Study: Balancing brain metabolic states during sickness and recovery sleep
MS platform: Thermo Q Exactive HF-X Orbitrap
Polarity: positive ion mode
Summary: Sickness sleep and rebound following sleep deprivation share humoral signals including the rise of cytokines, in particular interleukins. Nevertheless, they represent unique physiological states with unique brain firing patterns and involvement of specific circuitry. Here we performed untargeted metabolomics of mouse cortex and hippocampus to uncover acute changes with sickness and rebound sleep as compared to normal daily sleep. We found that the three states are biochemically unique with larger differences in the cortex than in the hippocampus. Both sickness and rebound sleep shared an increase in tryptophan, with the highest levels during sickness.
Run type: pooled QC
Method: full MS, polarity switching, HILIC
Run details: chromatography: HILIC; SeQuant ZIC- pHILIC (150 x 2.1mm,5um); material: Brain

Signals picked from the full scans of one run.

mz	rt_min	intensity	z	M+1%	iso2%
97.076	2.88	8.0e6	-	-	-
126.102	2.88	7.2e6	-	-	-
151.098	2.88	7.1e6	-	-	-
122.071	2.88	6.2e6	-	-	-
202.180	2.90	7.6e8	-	-	-
124.087	2.90	1.1e8	1	5	-
83.060	2.90	2.6e7	-	-	-
85.076	2.90	2.5e7	-	-	-
102.091	2.90	1.6e7	-	-	-
99.055	2.90	1.5e7	-	-	-
74.060	2.90	6.0e6	-	-	-
496.339	2.92	8.0e7	1	21	3
522.355	2.92	1.4e7	1	34	-
204.184	2.92	1.2e7	1	8	-
524.371	2.92	7.3e6	1	26	-
123.055	2.94	1.3e9	1	7	-
203.183	2.94	4.0e8	1	5	-
266.151	2.94	6.5e7	1	10	-
125.071	2.94	2.9e7	-	-	-
202.186	2.94	2.0e7	-	-	-
202.157	2.94	2.0e7	1	6	-
202.184	2.94	1.4e7	-	-	-
247.166	2.94	1.2e7	-	-	-
84.081	2.94	8.9e6	-	-	-
124.052	2.94	8.2e6	-	-	-
202.187	2.94	7.2e6	-	-	-
153.066	2.96	1.3e7	-	-	-
123.055	2.99	1.1e8	-	-	-
104.071	3.05	9.3e6	-	-	-
221.121	3.12	6.1e6	-	-	-
220.118	3.16	5.9e7	1	9	1
88.076	3.18	7.8e6	-	-	-
124.087	3.22	1.0e7	-	-	-
104.071	3.27	8.4e6	-	-	-
128.107	3.33	8.6e6	-	-	-
104.071	3.39	8.5e6	-	-	-
128.107	3.44	8.5e6	-	-	-
128.107	3.52	9.4e6	-	-	-
268.104	3.65	1.1e7	-	-	-
124.087	3.72	9.3e6	-	-	-
124.087	3.76	1.0e7	-	-	-
136.062	3.85	2.5e7	-	-	-
232.154	3.85	6.3e6	1	11	-
128.107	3.89	1.0e7	-	-	-
88.076	3.93	9.7e6	-	-	-
268.104	4.04	5.3e8	1	11	1
269.101	4.04	8.3e6	1	8	6
479.191	4.04	7.3e6	1	16	4
136.062	4.06	1.0e8	-	-	-
136.062	4.10	9.9e7	1	5	-
114.066	4.10	9.7e6	-	-	-
124.087	4.19	1.1e7	-	-	-
114.066	4.28	5.9e7	-	-	-
114.066	4.30	6.2e7	1	4	-
137.081	4.32	1.0e7	-	-	-
114.066	4.34	7.0e7	1	4	-
137.081	4.40	4.4e7	-	-	-
104.071	4.40	8.3e6	-	-	-
98.071	4.42	1.3e7	-	-	-
124.087	4.42	1.2e7	-	-	-
112.087	4.42	7.8e6	-	-	-
140.082	4.42	7.0e6	-	-	-
114.066	4.43	3.8e7	-	-	-
137.081	4.47	1.2e8	-	-	-
154.107	4.47	3.1e7	-	-	-
101.060	4.47	2.0e7	-	-	-
83.049	4.51	1.3e7	-	-	-
104.070	4.53	1.3e7	-	-	-
101.060	4.55	2.4e7	-	-	-
119.070	4.55	2.4e7	-	-	-
71.049	4.57	6.9e6	-	-	-
85.076	4.57	6.5e6	-	-	-
101.060	4.60	2.0e7	-	-	-
280.144	4.60	6.2e6	1	2	39
83.049	4.62	1.1e7	1	5	-
298.166	4.62	6.6e6	1	9	-
281.140	4.66	2.4e7	1	10	-
88.076	4.66	8.7e6	-	-	-
137.081	4.68	1.3e8	1	0	1
119.070	4.68	2.3e7	-	-	-
83.049	4.68	1.2e7	1	5	-
104.071	4.68	1.2e7	-	-	-
138.084	4.68	7.7e6	1	14	-
88.076	4.70	8.8e6	-	-	-
128.107	4.72	1.0e7	-	-	-
114.091	4.73	1.1e7	-	-	-
137.081	4.75	8.5e7	-	-	-
121.072	4.83	1.7e7	-	-	-
121.072	4.88	6.2e7	-	-	-
121.072	4.98	7.1e7	1	0	-
137.046	4.98	3.1e7	-	-	-
124.087	5.04	9.2e6	-	-	-
114.091	5.04	8.8e6	-	-	-
121.072	5.07	5.8e7	-	-	-
129.105	5.09	2.3e7	-	-	-
114.091	5.09	1.0e7	-	-	-
88.076	5.09	8.5e6	-	-	-
166.086	5.11	4.5e7	1	11	-
120.081	5.17	2.3e7	1	8	-
128.107	5.17	1.0e7	1	6	-
137.046	5.19	6.2e7	1	5	-
124.087	5.19	1.1e7	-	-	-
166.086	5.20	5.6e7	1	10	-
120.081	5.20	2.4e7	1	8	-
114.091	5.20	1.0e7	-	-	-
176.113	5.22	8.5e7	-	-	-
129.105	5.22	3.3e7	-	-	-
175.110	5.22	6.4e6	-	-	-
88.076	5.24	9.2e6	-	-	-
104.071	5.24	7.8e6	-	-	-
114.091	5.30	9.9e6	-	-	-
88.076	5.32	1.1e7	1	5	-
88.076	5.37	1.2e7	-	-	-
104.071	5.39	1.1e7	-	-	-
128.107	5.45	8.5e6	1	8	-
129.105	5.45	8.4e6	-	-	-
104.071	5.52	1.1e7	-	-	-
128.107	5.54	8.2e6	-	-	-
104.071	5.58	1.2e7	-	-	-
118.086	5.58	7.8e6	-	-	-
189.087	5.71	7.8e6	1	6	-
114.091	5.73	1.1e7	-	-	-
132.102	5.75	1.1e7	-	-	-
118.086	5.77	2.2e7	-	-	-
139.119	5.77	8.5e6	-	-	-
204.123	5.79	8.5e7	-	-	-
132.102	5.86	3.5e7	-	-	-
139.119	5.86	3.3e7	-	-	-
194.085	5.88	7.8e6	-	-	-
132.102	5.90	5.5e7	-	-	-
118.086	5.90	4.8e7	-	-	-
88.076	5.92	9.5e6	-	-	-
149.023	5.92	9.3e6	-	-	-
92.110	5.92	7.2e6	-	-	-
124.087	5.96	8.3e6	-	-	-
212.095	5.98	1.1e8	-	-	-
118.086	5.98	7.8e7	1	5	-
92.110	5.98	9.4e6	-	-	-
86.096	5.98	9.1e6	1	6	-
194.084	5.98	8.4e6	-	-	-
132.102	6.00	7.6e7	1	0	-
139.119	6.00	6.6e7	1	0	-
104.071	6.02	1.5e7	-	-	-
204.123	6.03	2.7e8	1	10	1
132.102	6.03	7.0e7	1	7	-
162.076	6.03	2.2e7	1	5	-
171.113	6.03	8.4e6	-	-	-
139.119	6.05	5.8e7	-	-	-
137.046	6.07	6.2e6	-	-	-
118.086	6.11	5.9e7	-	-	-
104.071	6.13	1.6e7	-	-	-
137.046	6.15	4.4e7	1	6	3
88.076	6.18	9.7e6	-	-	-
269.088	6.22	3.5e7	-	-	-
128.107	6.22	6.7e6	-	-	-
137.046	6.28	1.4e8	-	-	-
132.102	6.28	3.9e7	-	-	-
269.088	6.30	4.0e7	1	11	1
139.119	6.32	6.5e7	1	0	-
124.087	6.32	7.6e6	-	-	-
92.110	6.33	1.4e7	-	-	-
139.119	6.35	6.0e7	1	0	-
171.113	6.35	7.8e6	-	-	-
88.076	6.37	8.9e6	-	-	-
156.072	6.39	4.0e7	-	-	-
150.058	6.39	2.6e7	-	-	-
104.070	6.39	1.6e7	-	-	-
114.091	6.39	1.1e7	-	-	-
194.084	6.39	9.6e6	-	-	-
104.071	6.47	1.8e7	-	-	-
171.113	6.47	8.9e6	-	-	-
156.072	6.52	9.9e7	1	0	4
150.058	6.52	5.3e7	1	6	5
138.049	6.52	1.4e7	-	-	-
138.055	6.52	9.6e6	1	6	-
133.032	6.52	8.3e6	1	5	4
194.084	6.58	9.8e6	-	-	-
114.091	6.64	1.0e7	-	-	-
104.071	6.69	1.8e7	-	-	-
112.050	6.79	1.6e7	-	-	-
104.071	6.80	1.8e7	-	-	-
205.097	6.86	2.4e7	1	11	1
188.071	6.86	2.0e7	1	12	-
244.093	6.86	1.8e7	1	9	1
112.050	6.90	2.3e7	1	5	-
194.084	6.92	9.6e6	-	-	-
104.071	6.94	1.5e7	-	-	-
214.091	6.94	6.0e6	-	-	-
118.086	7.01	3.1e7	-	-	-
124.100	7.05	2.5e7	-	-	-
118.086	7.07	7.2e7	1	6	-
104.071	7.07	1.8e7	-	-	-
171.113	7.07	8.5e6	-	-	-
212.095	7.11	1.6e8	-	-	-
72.081	7.11	8.2e6	1	4	-
214.091	7.11	6.9e6	-	-	-
124.100	7.12	5.3e7	-	-	-
130.086	7.12	1.3e7	1	7	-
194.085	7.12	1.1e7	1	8	-
118.086	7.16	7.6e7	1	0	-
